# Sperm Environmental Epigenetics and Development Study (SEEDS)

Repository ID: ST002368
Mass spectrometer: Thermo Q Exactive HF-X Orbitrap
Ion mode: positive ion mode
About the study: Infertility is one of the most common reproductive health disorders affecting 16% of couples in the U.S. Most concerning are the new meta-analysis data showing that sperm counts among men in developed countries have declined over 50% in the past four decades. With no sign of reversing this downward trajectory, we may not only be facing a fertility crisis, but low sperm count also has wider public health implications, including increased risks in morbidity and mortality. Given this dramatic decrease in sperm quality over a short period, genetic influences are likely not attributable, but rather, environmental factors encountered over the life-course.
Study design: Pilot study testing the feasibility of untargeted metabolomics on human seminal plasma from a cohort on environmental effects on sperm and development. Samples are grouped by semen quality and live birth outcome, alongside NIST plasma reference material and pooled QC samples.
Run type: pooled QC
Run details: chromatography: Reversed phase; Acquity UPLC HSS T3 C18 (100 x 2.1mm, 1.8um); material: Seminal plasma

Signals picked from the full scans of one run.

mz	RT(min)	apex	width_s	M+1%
786.6016	18.81	4.3e6	11	43
808.5838	18.81	1.7e6	10	54
134.9587	18.83	2.4e7	32	-
118.1250	18.83	1.0e6	33	-
87.0820	18.83	8.2e5	33	-
157.0837	18.86	2.0e7	27	-
123.9930	18.86	1.2e7	24	-
778.6174	18.86	7.3e6	6	55
588.5331	18.86	6.4e6	6	-
168.9758	18.86	1.2e6	8	-
159.9823	18.88	2.2e7	38	-
133.0347	18.88	2.0e7	27	-
166.9807	18.88	2.8e6	35	-
170.9779	18.91	1.8e7	119	4
553.4597	18.91	8.9e5	24	-
168.9763	18.94	1.0e6	16	-
702.5439	18.96	9.5e6	6	48
724.5260	18.96	4.2e6	6	-
159.9823	18.99	2.2e7	10	-
151.0054	19.02	2.1e7	44	-
123.9828	19.02	1.7e7	119	-
168.9859	19.02	4.6e6	25	-
812.6176	19.04	2.5e6	10	-
168.9763	19.04	1.1e6	24	-
759.6383	19.07	1.9e7	8	44
663.4544	19.07	1.6e7	6	44
167.9880	19.07	9.6e6	32	-
765.3799	19.07	2.1e6	6	-
184.0735	19.07	2.0e6	6	-
781.6203	19.10	6.5e6	6	49
408.2822	19.10	1.6e6	8	-
728.5598	19.10	1.5e6	5	-
408.7816	19.10	1.5e6	6	64
407.2818	19.10	1.4e6	6	-
133.0347	19.12	2.4e7	8	-
151.0054	19.15	2.2e7	6	-
133.0347	19.31	2.7e7	11	-
123.9828	19.31	1.7e7	16	-
672.6272	19.31	3.9e6	10	50
788.6173	19.34	3.5e6	8	48
785.6541	19.34	1.9e6	11	49
746.5701	19.36	2.5e6	6	-
